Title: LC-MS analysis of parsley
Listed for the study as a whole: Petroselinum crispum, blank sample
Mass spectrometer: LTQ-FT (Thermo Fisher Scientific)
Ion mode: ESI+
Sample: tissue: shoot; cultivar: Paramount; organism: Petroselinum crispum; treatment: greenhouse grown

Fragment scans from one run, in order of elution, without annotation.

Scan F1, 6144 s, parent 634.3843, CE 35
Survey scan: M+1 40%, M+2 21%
<pre>
(189.1927,2%)
(191.0936,51%)
(203.1161,4%)
(205.1060,2%)
(207.0794,75%)
(219.0351,49%)
(221.1178,30%)
(235.0877,32%)
(237.2011,4%)
(238.7420,4%)
(248.9915,4%)
(251.0505,100%)
(262.9648,77%)
(265.0194,4%)
(278.8784,15%)
(280.9711,1%)
(288.3047,1%)
(293.0960,2%)
(294.7003,6%)
(295.3323,4%)
(303.2600,1%)
(305.1958,2%)
(306.9567,10%)
(309.0490,10%)
(321.1201,7%)
(323.0270,9%)
(337.2706,2%)
(341.4199,2%)
(350.3168,3%)
(350.9359,4%)
(363.0513,1%)
(395.0069,4%)
(420.4563,1%)
(512.6874,4%)
(527.0045,3%)
(531.6147,1%)
</pre>

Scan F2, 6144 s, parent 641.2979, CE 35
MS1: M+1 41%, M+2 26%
<pre>
(211.2712,28%)
(335.6773,23%)
(345.0636,18%)
(392.1338,21%)
(414.6813,11%)
(585.5347,29%)
(607.6551,20%)
(625.1999,100%)
(625.9484,54%)
</pre>

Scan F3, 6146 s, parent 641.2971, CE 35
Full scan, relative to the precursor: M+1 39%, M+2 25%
<pre>
(241.1271,25%)
(388.9248,26%)
(407.3860,27%)
(428.2596,100%)
(523.2211,13%)
(533.4825,68%)
(535.6313,92%)
(567.3439,33%)
(578.3917,31%)
(581.5139,26%)
(583.5576,40%)
(598.1878,17%)
(605.0436,37%)
(624.1379,28%)
(625.3419,84%)
</pre>

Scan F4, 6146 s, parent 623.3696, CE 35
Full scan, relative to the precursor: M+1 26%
<pre>
(191.0093,80%)
(192.1118,30%)
(193.0124,40%)
(207.0466,39%)
(208.0333,45%)
(209.0498,66%)
(210.0428,29%)
(219.1687,21%)
(220.0710,39%)
(221.0641,61%)
(222.0760,40%)
(223.1978,15%)
(224.1167,16%)
(234.9737,50%)
(235.9556,29%)
(236.9140,37%)
(250.9657,77%)
(252.1004,75%)
(253.0488,100%)
(253.9807,57%)
(265.0822,62%)
(266.1321,73%)
(278.9890,30%)
(279.8911,25%)
(280.9072,36%)
(296.0619,17%)
(297.9557,13%)
(308.9697,17%)
(310.1227,16%)
(323.9330,33%)
(325.0345,24%)
(351.7624,14%)
(515.9420,17%)
(563.1772,25%)
(564.2177,14%)
(579.4184,15%)
</pre>

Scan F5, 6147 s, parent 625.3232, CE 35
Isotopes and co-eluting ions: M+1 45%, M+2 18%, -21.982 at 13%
<pre>
(363.0615,39%)
(373.2589,100%)
(390.9539,36%)
</pre>

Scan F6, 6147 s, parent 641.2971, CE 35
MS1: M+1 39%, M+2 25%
<pre>
(204.9552,48%)
(346.3676,26%)
(389.9155,15%)
(391.2292,32%)
(433.0554,100%)
(451.3477,17%)
(456.4562,23%)
(505.6667,20%)
(527.5821,24%)
(536.0626,19%)
(541.5504,66%)
(557.1337,31%)
(568.1499,24%)
(574.4937,15%)
(611.4431,29%)
(614.5575,20%)
(624.8919,87%)
(625.4933,48%)
</pre>

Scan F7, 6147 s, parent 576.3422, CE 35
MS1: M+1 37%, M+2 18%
<pre>
(163.0546,18%)
(175.0764,4%)
(177.1018,5%)
(185.1198,2%)
(189.0798,2%)
(190.9417,24%)
(203.0182,5%)
(207.1340,70%)
(219.0195,27%)
(221.0743,6%)
(234.9367,6%)
(236.9062,1%)
(246.8401,1%)
(249.0043,1%)
(251.0123,100%)
(260.9932,1%)
(263.0724,46%)
(278.8508,10%)
(291.0100,1%)
(294.9428,16%)
(307.0453,8%)
(321.0722,2%)
(337.1517,2%)
(338.8921,8%)
(350.7284,9%)
(379.1915,1%)
(467.2719,1%)
(468.3242,3%)
(468.9787,14%)
(557.4346,1%)
(558.4604,1%)
</pre>

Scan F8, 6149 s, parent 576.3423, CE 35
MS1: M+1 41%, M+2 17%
<pre>
(162.9888,13%)
(175.1505,5%)
(177.0853,7%)
(189.0188,1%)
(191.0008,27%)
(203.1537,4%)
(206.9712,70%)
(219.0245,31%)
(221.1064,5%)
(235.0866,10%)
(237.1800,1%)
(251.0024,100%)
(263.0800,38%)
(278.9635,13%)
(294.9847,17%)
(297.3204,1%)
(307.0439,11%)
(338.7593,8%)
(350.8899,10%)
(368.9938,1%)
(378.9913,2%)
(382.6530,1%)
(468.3527,4%)
(469.0248,22%)
</pre>

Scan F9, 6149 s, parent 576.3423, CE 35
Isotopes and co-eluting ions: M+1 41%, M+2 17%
<pre>
(162.9937,10%)
(164.0805,1%)
(175.0669,3%)
(177.1270,4%)
(190.9680,23%)
(191.9171,2%)
(202.9689,3%)
(207.0355,73%)
(208.0418,13%)
(219.0788,27%)
(220.0297,4%)
(221.0790,5%)
(234.8622,9%)
(236.0687,2%)
(251.0699,100%)
(252.1448,13%)
(262.9632,44%)
(264.0369,7%)
(265.0578,1%)
(278.9129,16%)
(280.0504,1%)
(294.9305,18%)
(296.0243,2%)
(297.0928,1%)
(306.9001,9%)
(307.8594,1%)
(309.0709,1%)
(338.7661,7%)
(339.7602,2%)
(350.8718,12%)
(378.8828,3%)
(394.7375,3%)
(426.6532,2%)
(467.8499,2%)
(468.8537,29%)
(470.0036,3%)
</pre>

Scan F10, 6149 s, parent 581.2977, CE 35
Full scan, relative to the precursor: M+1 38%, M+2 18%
<pre>
(166.0314,9%)
(179.0092,13%)
(187.0961,12%)
(191.0623,15%)
(192.9073,28%)
(206.8517,30%)
(207.9752,22%)
(209.1080,100%)
(210.9132,21%)
(237.2911,9%)
(252.1998,34%)
(253.3128,80%)
(255.1665,39%)
(263.9358,11%)
(264.9740,13%)
(265.9458,25%)
(266.7620,10%)
(274.8836,15%)
(281.9166,29%)
(297.2295,28%)
(301.1216,11%)
(319.2655,24%)
(320.2260,17%)
(365.2814,9%)
(380.9727,22%)
(431.0031,13%)
(433.2560,17%)
(472.2758,14%)
(473.0024,28%)
(521.2960,11%)
(523.2746,14%)
(534.1987,15%)
(547.4453,10%)
(549.4117,13%)
(562.3107,11%)
(563.2673,26%)
</pre>

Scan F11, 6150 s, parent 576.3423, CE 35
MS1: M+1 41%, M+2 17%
<pre>
(163.0561,11%)
(164.0253,9%)
(175.0287,5%)
(177.0344,7%)
(190.9612,34%)
(192.0381,11%)
(206.9852,74%)
(207.9718,49%)
(209.0394,18%)
(218.9489,23%)
(220.0786,19%)
(221.0723,9%)
(222.1221,4%)
(235.0633,10%)
(235.9933,4%)
(251.0548,100%)
(252.0757,71%)
(253.0847,27%)
(263.0529,36%)
(264.0562,28%)
(265.0109,9%)
(278.8737,17%)
(280.0492,8%)
(295.2723,10%)
(296.0330,10%)
(297.0698,4%)
(306.9637,8%)
(307.9992,8%)
(338.7919,7%)
(339.9421,7%)
(350.8640,7%)
(352.0245,7%)
(395.0731,4%)
(468.8353,18%)
(469.8834,29%)
(470.8703,8%)
</pre>

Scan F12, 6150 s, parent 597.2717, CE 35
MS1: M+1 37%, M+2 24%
<pre>
(175.1492,13%)
(268.3099,11%)
(271.0679,17%)
(293.0717,36%)
(349.0388,18%)
(355.1149,18%)
(429.3552,20%)
(465.3745,23%)
(466.5494,23%)
(467.3713,35%)
(493.3535,40%)
(509.5543,13%)
(510.3809,21%)
(520.2936,46%)
(529.3331,16%)
(535.9948,37%)
(537.5323,23%)
(543.4281,36%)
(560.8096,39%)
(565.1168,38%)
(577.9622,12%)
(578.7512,100%)
(579.4128,19%)
(580.4182,10%)
</pre>

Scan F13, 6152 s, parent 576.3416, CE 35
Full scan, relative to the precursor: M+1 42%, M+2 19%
<pre>
(163.0433,19%)
(174.9857,5%)
(176.9230,5%)
(190.9297,28%)
(203.0486,4%)
(207.0038,64%)
(219.0108,28%)
(221.0826,3%)
(235.0559,11%)
(251.0459,100%)
(263.0209,34%)
(265.0312,2%)
(278.9869,17%)
(295.0165,15%)
(297.1871,1%)
(306.9616,9%)
(309.1166,1%)
(321.0611,2%)
(324.8243,1%)
(338.7899,5%)
(350.9568,10%)
(368.9461,1%)
(379.0022,3%)
(394.8740,4%)
(426.7831,2%)
(468.0145,2%)
(469.0209,19%)
</pre>

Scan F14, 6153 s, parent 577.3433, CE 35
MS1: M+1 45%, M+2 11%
<pre>
(162.9908,13%)
(175.1281,4%)
(177.0508,3%)
(189.2137,1%)
(190.9646,23%)
(191.9904,1%)
(192.9794,1%)
(203.0644,3%)
(207.0277,75%)
(208.0408,5%)
(218.9420,28%)
(220.2248,2%)
(221.1477,4%)
(234.9973,9%)
(237.0486,1%)
(251.0279,100%)
(252.0952,9%)
(263.0359,43%)
(264.0397,3%)
(264.8990,1%)
(278.8796,16%)
(279.9567,1%)
(294.9234,15%)
(295.9363,1%)
(306.8810,10%)
(321.0790,1%)
(338.7664,7%)
(339.7811,1%)
(350.8509,10%)
(378.9991,3%)
(394.2810,1%)
(394.9064,3%)
(426.7601,4%)
(468.3619,9%)
(469.0046,19%)
(470.1027,2%)
</pre>

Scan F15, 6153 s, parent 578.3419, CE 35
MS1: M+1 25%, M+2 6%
<pre>
(162.9651,11%)
(164.0220,11%)
(165.0448,6%)
(175.0249,8%)
(177.0438,8%)
(190.9542,31%)
(192.0580,15%)
(193.0065,6%)
(207.0271,70%)
(208.0487,54%)
(209.0947,28%)
(218.9991,30%)
(220.0667,24%)
(221.0869,10%)
(234.9327,12%)
(235.9855,5%)
(251.0672,100%)
(252.1279,86%)
(253.1492,32%)
(262.9875,37%)
(264.0539,32%)
(265.0956,15%)
(278.8768,18%)
(279.9861,10%)
(295.0370,16%)
(296.0005,14%)
(297.0084,6%)
(307.0291,8%)
(307.9820,10%)
(338.8647,6%)
(339.8765,7%)
(350.9617,13%)
(352.0039,15%)
(468.9732,14%)
(469.9413,32%)
(470.9756,9%)
</pre>

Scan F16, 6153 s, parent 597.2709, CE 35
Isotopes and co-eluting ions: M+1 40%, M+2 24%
<pre>
(342.4921,100%)
(569.7067,75%)
(578.5040,67%)
</pre>

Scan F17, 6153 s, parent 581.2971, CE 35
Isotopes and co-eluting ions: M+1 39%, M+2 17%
<pre>
(164.9533,11%)
(177.2100,12%)
(179.1783,16%)
(191.1668,11%)
(192.0295,21%)
(193.1221,11%)
(207.2358,15%)
(209.1373,52%)
(209.9701,20%)
(220.8385,43%)
(223.1081,12%)
(250.8954,47%)
(253.2650,100%)
(254.1835,57%)
(255.0334,67%)
(264.2765,22%)
(266.9266,18%)
(275.3146,37%)
(280.8348,17%)
(281.7107,18%)
(283.1808,26%)
(296.0794,14%)
(297.3311,20%)
(301.1996,59%)
(319.1652,93%)
(320.2356,25%)
(341.8751,36%)
(343.3209,11%)
(354.1763,17%)
(354.9573,24%)
(387.3705,13%)
(430.8942,21%)
(470.5021,38%)
(471.6508,48%)
(473.1459,13%)
(563.7333,18%)
</pre>

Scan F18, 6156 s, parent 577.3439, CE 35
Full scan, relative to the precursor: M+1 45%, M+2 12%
<pre>
(162.9594,14%)
(164.1202,2%)
(175.0754,4%)
(176.9475,5%)
(190.9352,25%)
(191.9979,2%)
(203.0892,3%)
(207.0149,76%)
(208.1244,8%)
(219.0779,25%)
(219.9987,2%)
(221.0937,5%)
(234.9738,8%)
(249.1143,1%)
(251.0116,100%)
(252.0743,10%)
(263.0349,41%)
(264.1001,5%)
(278.8774,15%)
(280.0259,1%)
(294.9432,16%)
(296.0318,3%)
(297.0916,1%)
(306.8609,9%)
(308.0649,2%)
(321.1285,1%)
(337.0180,1%)
(338.8911,6%)
(350.9020,9%)
(351.9908,2%)
(378.9791,4%)
(394.7037,3%)
(426.7355,4%)
(468.2216,6%)
(468.9508,23%)
(469.8771,4%)
</pre>

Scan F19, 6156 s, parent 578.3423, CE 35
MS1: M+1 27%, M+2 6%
<pre>
(163.0587,15%)
(163.9993,14%)
(165.0944,6%)
(176.9684,9%)
(190.8977,36%)
(192.0062,13%)
(207.0168,82%)
(208.0732,64%)
(209.0771,26%)
(218.9305,31%)
(219.9910,20%)
(221.0043,18%)
(235.0367,13%)
(236.0560,5%)
(251.0281,100%)
(252.0585,89%)
(253.0667,35%)
(263.0617,38%)
(264.0557,33%)
(265.0649,18%)
(278.9545,23%)
(279.9236,11%)
(295.0982,12%)
(295.9836,14%)
(296.9601,7%)
(306.9119,9%)
(307.9389,10%)
(309.0185,6%)
(338.9927,5%)
(339.7969,5%)
(350.8803,10%)
(351.9802,11%)
(427.8509,5%)
(468.7747,15%)
(469.8290,38%)
(470.9153,10%)
</pre>

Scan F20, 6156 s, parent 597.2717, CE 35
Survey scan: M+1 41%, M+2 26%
<pre>
(411.2419,58%)
(517.5547,100%)
(537.2571,37%)
(543.4578,24%)
(579.4936,41%)
</pre>

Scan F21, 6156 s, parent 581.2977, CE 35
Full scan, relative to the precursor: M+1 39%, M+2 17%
<pre>
(165.0548,13%)
(176.7922,13%)
(191.8314,20%)
(205.0396,21%)
(209.1162,63%)
(209.9559,36%)
(211.1039,52%)
(220.1433,36%)
(221.1368,12%)
(221.9464,32%)
(222.7965,13%)
(235.9391,10%)
(251.1038,39%)
(252.0806,19%)
(253.1140,100%)
(255.0019,38%)
(264.2658,30%)
(265.1601,11%)
(265.9897,30%)
(266.9216,31%)
(275.2856,13%)
(281.1631,31%)
(282.2102,16%)
(297.2505,27%)
(298.0428,15%)
(299.0695,21%)
(319.1847,85%)
(320.2361,22%)
(340.7183,15%)
(355.0945,11%)
(380.1309,11%)
(471.0771,20%)
(472.0568,17%)
(473.1788,19%)
(523.4615,11%)
(539.6215,28%)
</pre>

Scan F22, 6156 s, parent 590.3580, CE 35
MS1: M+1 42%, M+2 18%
<pre>
(175.0421,6%)
(176.9388,8%)
(185.0147,1%)
(189.0095,1%)
(191.0410,31%)
(203.0518,3%)
(207.0611,91%)
(215.0971,1%)
(219.0141,32%)
(221.0928,20%)
(234.9572,9%)
(237.2632,1%)
(251.0886,100%)
(263.1011,61%)
(277.1014,2%)
(279.0322,7%)
(295.0870,14%)
(297.0710,1%)
(307.0301,8%)
(308.8354,2%)
(321.0358,1%)
(337.0442,1%)
(350.7554,4%)
(379.0119,2%)
(394.7326,2%)
(426.7545,1%)
(468.8260,7%)
</pre>

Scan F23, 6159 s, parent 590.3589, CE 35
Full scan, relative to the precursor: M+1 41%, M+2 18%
<pre>
(175.0432,6%)
(176.9933,9%)
(189.0181,2%)
(191.0694,29%)
(192.8650,2%)
(203.0145,3%)
(205.1172,1%)
(207.0124,91%)
(215.0514,2%)
(219.0677,39%)
(221.0573,17%)
(233.1696,1%)
(234.9672,10%)
(237.1862,3%)
(251.0538,100%)
(261.0529,2%)
(263.0130,41%)
(265.0812,3%)
(278.9995,11%)
(295.0451,9%)
(297.2416,2%)
(306.9492,7%)
(309.2356,3%)
(310.7407,1%)
(337.1130,1%)
(338.7550,2%)
(351.0168,3%)
(378.7697,1%)
(468.8652,5%)
</pre>

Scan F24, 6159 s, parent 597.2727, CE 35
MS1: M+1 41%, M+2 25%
<pre>
(345.3850,100%)
(534.3567,49%)
(580.0694,89%)
</pre>

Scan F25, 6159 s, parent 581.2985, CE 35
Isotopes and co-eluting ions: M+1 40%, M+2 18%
<pre>
(319.3564,100%)
</pre>

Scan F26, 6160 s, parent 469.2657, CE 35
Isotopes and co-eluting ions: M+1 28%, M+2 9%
<pre>
(215.1587,35%)
(312.2074,32%)
(372.9066,35%)
(381.7126,30%)
(442.4271,49%)
(451.3989,100%)
</pre>

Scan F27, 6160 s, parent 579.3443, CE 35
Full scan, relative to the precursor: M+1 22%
<pre>
(163.0225,8%)
(164.0356,8%)
(165.0958,17%)
(177.0147,7%)
(190.9367,27%)
(192.0768,13%)
(193.1673,12%)
(207.0600,43%)
(207.9890,37%)
(209.0279,63%)
(210.0855,14%)
(218.9547,18%)
(219.9693,12%)
(221.0400,24%)
(223.0221,7%)
(234.9836,11%)
(250.9796,62%)
(252.0411,55%)
(253.0676,100%)
(254.1046,19%)
(263.0010,18%)
(264.0736,18%)
(265.0546,32%)
(266.0419,8%)
(278.8652,16%)
(279.9586,8%)
(294.9441,10%)
(296.0074,8%)
(297.0523,13%)
(340.8146,8%)
(352.2559,7%)
(353.0457,8%)
(469.0996,10%)
(470.0928,13%)
(470.9630,30%)
(471.9853,7%)
</pre>

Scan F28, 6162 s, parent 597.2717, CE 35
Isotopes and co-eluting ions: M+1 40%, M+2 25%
<pre>
(223.2752,11%)
(262.0827,16%)
(288.3354,16%)
(351.2804,14%)
(486.5543,21%)
(552.5095,57%)
(563.6175,100%)
(579.7414,53%)
</pre>

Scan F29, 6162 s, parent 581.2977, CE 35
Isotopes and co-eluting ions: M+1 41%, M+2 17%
<pre>
(319.2852,100%)
</pre>

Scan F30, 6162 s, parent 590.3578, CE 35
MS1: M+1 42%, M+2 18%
<pre>
(175.0573,7%)
(177.0978,11%)
(185.0766,3%)
(189.1342,2%)
(191.0273,24%)
(203.2065,2%)
(207.0077,100%)
(219.0303,31%)
(221.0711,19%)
(235.0384,5%)
(249.1888,1%)
(251.0882,90%)
(263.0579,41%)
(265.1355,1%)
(278.9261,10%)
(290.7599,1%)
(294.9515,8%)
(307.0143,6%)
(349.3777,2%)
(350.7456,5%)
(355.4130,1%)
(379.0624,2%)
(426.3176,1%)
(468.9208,3%)
(530.5660,2%)
(546.5842,2%)
(566.8392,1%)
(571.6161,2%)
</pre>

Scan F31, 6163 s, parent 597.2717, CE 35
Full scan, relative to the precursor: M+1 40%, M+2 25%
<pre>
(195.1355,97%)
(271.3418,36%)
(275.2535,42%)
(277.1342,67%)
(295.2611,39%)
(323.3007,100%)
(375.0710,100%)
(475.3307,52%)
(511.4409,76%)
(537.3672,60%)
(555.9233,74%)
(581.0629,75%)
</pre>

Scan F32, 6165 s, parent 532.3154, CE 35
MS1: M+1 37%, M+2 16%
<pre>
(159.0177,3%)
(163.0119,40%)
(176.9604,2%)
(191.0711,7%)
(207.0896,100%)
(219.0699,3%)
(221.1241,3%)
(234.8284,4%)
(251.0439,38%)
(263.0087,22%)
(294.2498,3%)
(294.9661,17%)
(307.0014,4%)
(335.0318,3%)
(338.9469,2%)
(350.8041,8%)
(383.2223,1%)
(423.9290,2%)
(424.9546,34%)
</pre>

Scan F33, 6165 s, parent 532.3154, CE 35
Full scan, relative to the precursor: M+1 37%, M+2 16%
<pre>
(159.1055,2%)
(162.9988,29%)
(164.1044,6%)
(177.1345,2%)
(191.0644,5%)
(206.9868,100%)
(208.0871,24%)
(219.0752,3%)
(221.1112,1%)
(234.9622,5%)
(250.9914,27%)
(252.0612,9%)
(262.9973,17%)
(264.1138,8%)
(294.8403,20%)
(295.9680,6%)
(306.9858,2%)
(335.0190,2%)
(339.0167,2%)
(350.8617,7%)
(351.9873,3%)
(382.6790,4%)
(383.8295,3%)
(424.8367,33%)
(425.9694,10%)
</pre>

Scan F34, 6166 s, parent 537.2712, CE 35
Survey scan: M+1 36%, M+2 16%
<pre>
(162.9889,17%)
(164.9675,22%)
(194.1911,11%)
(195.1350,13%)
(200.9782,42%)
(208.0360,82%)
(209.0219,100%)
(209.8934,64%)
(211.1830,37%)
(251.1434,26%)
(253.0606,53%)
(254.1094,28%)
(261.0273,18%)
(263.1558,11%)
(264.9974,27%)
(266.9310,67%)
(268.1754,18%)
(275.1501,72%)
(283.1981,12%)
(284.0552,15%)
(287.1469,17%)
(296.1838,13%)
(296.9964,67%)
(299.2286,48%)
(337.1393,25%)
(353.3115,18%)
(387.1287,20%)
(407.1150,15%)
(426.8497,49%)
(427.8968,65%)
(428.6742,30%)
(435.3880,20%)
(445.4486,24%)
(477.2772,25%)
(518.4310,31%)
(519.2464,24%)
</pre>

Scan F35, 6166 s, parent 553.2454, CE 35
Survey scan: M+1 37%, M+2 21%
<pre>
(159.1001,31%)
(169.1909,17%)
(179.0259,9%)
(208.8830,5%)
(233.8298,6%)
(235.2416,18%)
(267.0620,5%)
(277.2155,100%)
(287.1674,3%)
(294.2098,11%)
(295.0847,6%)
(306.9547,3%)
(319.0099,55%)
(331.0298,19%)
(337.1745,10%)
(349.1309,5%)
(352.2872,4%)
(364.1804,33%)
(365.4453,8%)
(367.3038,10%)
(407.1959,5%)
(423.2053,11%)
(437.4237,7%)
(456.4778,9%)
(479.2195,15%)
(485.1628,10%)
(491.5331,4%)
(496.3132,3%)
(497.3370,27%)
(507.2988,12%)
(521.4044,15%)
(535.4690,39%)
</pre>

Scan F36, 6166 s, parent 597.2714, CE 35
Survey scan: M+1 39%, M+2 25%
<pre>
(181.1626,22%)
(323.2361,13%)
(339.1898,9%)
(349.1510,12%)
(360.0470,35%)
(362.3647,18%)
(363.3277,21%)
(389.0085,7%)
(429.3157,12%)
(437.9969,86%)
(444.3604,15%)
(445.2485,25%)
(448.0436,10%)
(492.3593,11%)
(509.3898,7%)
(510.4451,20%)
(538.4090,47%)
(539.2982,27%)
(552.1939,32%)
(552.8611,20%)
(580.4940,59%)
(581.3342,100%)
</pre>

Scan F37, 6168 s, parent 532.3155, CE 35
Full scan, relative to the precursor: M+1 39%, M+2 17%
<pre>
(159.0515,3%)
(163.0653,27%)
(164.0662,8%)
(177.0560,2%)
(190.9460,5%)
(192.0112,1%)
(206.9652,100%)
(208.0618,38%)
(218.9478,3%)
(220.1404,1%)
(221.1618,2%)
(234.9503,3%)
(235.9876,1%)
(251.0370,35%)
(252.1384,15%)
(262.9618,19%)
(264.0437,11%)
(294.3018,3%)
(294.9324,15%)
(296.0132,10%)
(306.9506,3%)
(308.0167,1%)
(334.8734,3%)
(335.9599,1%)
(338.8690,1%)
(350.8467,6%)
(351.8699,4%)
(383.2034,3%)
(383.9448,3%)
(424.0649,3%)
(424.8816,27%)
(425.8320,18%)
</pre>

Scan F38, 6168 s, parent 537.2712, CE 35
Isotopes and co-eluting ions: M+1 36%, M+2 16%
<pre>
(164.9699,41%)
(178.9258,4%)
(181.0707,7%)
(183.0309,8%)
(191.9344,10%)
(193.1070,28%)
(207.2284,30%)
(207.8318,7%)
(209.0820,100%)
(210.2289,27%)
(211.1392,26%)
(220.9108,5%)
(223.1403,19%)
(225.2597,7%)
(233.8457,6%)
(235.1617,19%)
(251.0928,8%)
(253.0452,25%)
(254.1019,16%)
(255.2230,7%)
(256.8312,7%)
(263.1465,3%)
(266.1675,26%)
(267.0612,9%)
(275.2998,60%)
(281.3495,25%)
(296.8323,90%)
(297.8914,11%)
(298.8919,39%)
(318.1865,11%)
(353.9612,6%)
(426.9443,46%)
(479.2049,17%)
(504.0381,9%)
(518.7757,3%)
</pre>

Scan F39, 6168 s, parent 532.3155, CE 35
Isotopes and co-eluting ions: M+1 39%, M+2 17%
<pre>
(159.1020,4%)
(163.0826,26%)
(164.0001,15%)
(164.9509,6%)
(177.1033,2%)
(191.0789,5%)
(191.9442,3%)
(206.9785,100%)
(208.0449,71%)
(209.0368,36%)
(219.0201,3%)
(220.0210,3%)
(234.8566,6%)
(235.9842,2%)
(251.0780,28%)
(252.0649,27%)
(253.1151,15%)
(262.9847,13%)
(264.0558,16%)
(265.1538,8%)
(294.9040,17%)
(295.9306,19%)
(296.9980,6%)
(334.9932,2%)
(338.8872,2%)
(339.9940,2%)
(350.8403,5%)
(351.8581,8%)
(352.7759,3%)
(382.7045,4%)
(383.7909,8%)
(384.8567,2%)
(424.3223,3%)
(424.9547,19%)
(425.9019,40%)
(426.9388,13%)
</pre>

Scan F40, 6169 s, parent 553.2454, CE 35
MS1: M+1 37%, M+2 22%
<pre>
(277.2261,100%)
(281.2093,49%)
(319.3425,53%)
(435.3926,84%)
(439.7519,38%)
(521.4780,25%)
(535.4623,76%)
</pre>
